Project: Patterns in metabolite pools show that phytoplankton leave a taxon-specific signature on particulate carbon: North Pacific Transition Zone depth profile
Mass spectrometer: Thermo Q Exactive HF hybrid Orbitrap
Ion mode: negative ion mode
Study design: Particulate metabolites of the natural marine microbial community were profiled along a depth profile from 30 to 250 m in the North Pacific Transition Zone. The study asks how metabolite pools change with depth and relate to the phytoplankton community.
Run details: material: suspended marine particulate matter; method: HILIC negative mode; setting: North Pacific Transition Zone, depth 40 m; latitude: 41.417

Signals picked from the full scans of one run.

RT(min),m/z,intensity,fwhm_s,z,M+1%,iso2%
0.09,61.987,2.8e7,4,-,-,-
0.09,116.928,2.3e7,4,-,-,-
0.09,80.964,3.4e6,3,-,-,-
0.09,98.966,2.3e6,5,-,-,-
0.09,99.925,1.0e6,3,-,-,-
0.09,94.913,7.7e5,7,-,-,-
0.10,60.008,3.4e7,4,1,1,-
0.10,82.953,1.3e7,4,-,-,-
0.10,96.969,8.8e6,3,-,-,-
0.10,84.950,4.2e6,5,-,-,-
0.10,283.265,3.7e6,4,1,22,-
0.10,255.233,3.4e6,4,1,17,-
0.10,162.893,1.8e6,6,-,-,-
0.10,88.987,1.2e6,5,-,-,-
0.10,85.028,1.2e6,4,-,-,-
0.12,106.040,1.8e7,3,-,-,-
0.12,83.024,7.9e6,4,-,-,-
0.12,107.035,7.1e6,3,-,-,-
0.12,109.040,5.8e6,4,-,-,-
0.12,91.029,4.5e6,3,-,-,-
0.12,65.013,3.8e6,5,-,-,-
0.12,68.013,3.8e6,3,-,-,-
0.12,74.024,2.6e6,5,-,-,-
0.12,131.036,2.3e6,3,-,-,-
0.12,105.045,2.0e6,5,-,-,-
0.12,98.024,1.6e6,4,-,-,-
0.12,82.029,1.6e6,7,-,-,-
0.12,137.035,1.6e6,4,-,-,-
0.12,124.051,1.4e6,5,-,-,-
0.12,111.019,1.4e6,4,-,-,-
0.12,99.019,1.4e6,5,-,-,-
0.12,110.035,1.3e6,7,-,-,-
0.12,96.008,1.2e6,5,-,-,-
0.12,157.051,1.2e6,6,-,-,-
0.12,187.062,1.0e6,5,-,-,-
0.12,81.045,1.0e6,4,-,-,-
0.12,86.024,1.0e6,5,-,-,-
0.12,123.056,9.8e5,4,-,-,-
0.12,171.067,8.3e5,4,-,-,-
0.12,117.019,8.0e5,7,-,-,-
0.12,114.019,7.6e5,4,-,-,-
0.12,94.029,6.9e5,3,-,-,-
0.12,110.024,6.4e5,6,-,-,-
0.12,100.003,5.6e5,5,-,-,-
0.12,72.008,5.6e5,4,-,-,-
0.13,100.985,7.9e5,9,-,-,-
0.18,114.935,4.2e6,60,-,-,-
0.18,116.934,1.8e6,132,-,-,-
0.23,103.039,1.7e6,16,-,-,-
0.24,60.967,8.9e5,6,-,-,-
0.26,61.018,4.9e5,15,-,-,-
0.31,91.021,6.7e5,27,-,-,-
0.32,106.040,1.7e6,4,-,-,-
0.34,83.024,9.9e5,5,-,-,-
0.37,61.017,6.3e5,12,-,-,-
0.41,60.983,7.7e5,7,-,-,-
0.46,60.983,1.3e6,4,-,-,-
0.48,103.039,1.7e6,13,-,-,-
0.52,60.870,6.7e5,5,-,-,-
0.55,60.983,1.0e6,7,-,-,-
0.57,60.870,5.9e5,4,-,-,-
0.63,60.983,1.3e6,22,-,-,-
0.68,60.870,7.7e5,5,-,-,-
0.74,103.039,1.7e6,10,-,-,-
0.74,60.870,6.9e5,5,-,-,-
0.78,103.039,1.7e6,18,-,-,-
0.80,60.870,8.9e5,6,-,-,-
0.83,60.008,2.7e6,19,-,-,-
0.88,156.012,2.0e6,259,-,-,-
0.91,60.870,8.4e5,12,-,-,-
1.01,60.967,9.0e5,5,-,-,-
1.03,83.024,9.4e5,5,-,-,-
1.04,106.040,2.0e6,4,-,-,-
1.04,107.035,6.0e5,4,-,-,-
1.09,60.983,1.1e6,15,-,-,-
1.09,61.001,5.3e5,5,-,-,-
1.24,61.115,9.0e5,47,-,-,-
1.27,60.983,1.1e6,6,-,-,-
1.30,107.035,5.9e5,5,-,-,-
1.32,114.935,2.8e6,20,-,-,-
1.32,60.983,1.2e6,5,-,-,-
1.32,61.017,6.1e5,13,-,-,-
1.38,60.870,5.7e5,5,-,-,-
1.50,106.040,1.7e6,5,-,-,-
1.50,60.870,7.4e5,10,-,-,-
1.50,192.046,5.0e5,4,-,-,-
1.56,60.008,2.5e6,60,-,-,-
1.59,247.171,1.1e6,5,1,20,-
1.61,106.040,2.0e6,3,-,-,-
1.61,293.177,5.2e5,6,-,-,-
1.62,331.192,1.7e6,7,1,19,-
1.62,107.035,5.4e5,6,-,-,-
1.65,347.187,5.8e5,10,1,34,-
1.67,114.935,2.6e6,23,-,-,-
1.67,83.024,7.8e5,5,-,-,-
1.67,365.198,6.6e5,15,1,31,-
1.68,333.208,3.5e6,7,1,22,-
1.68,162.982,5.0e5,4,-,-,-
1.68,247.134,4.9e5,5,-,-,-
1.70,94.980,1.6e6,234,-,-,-
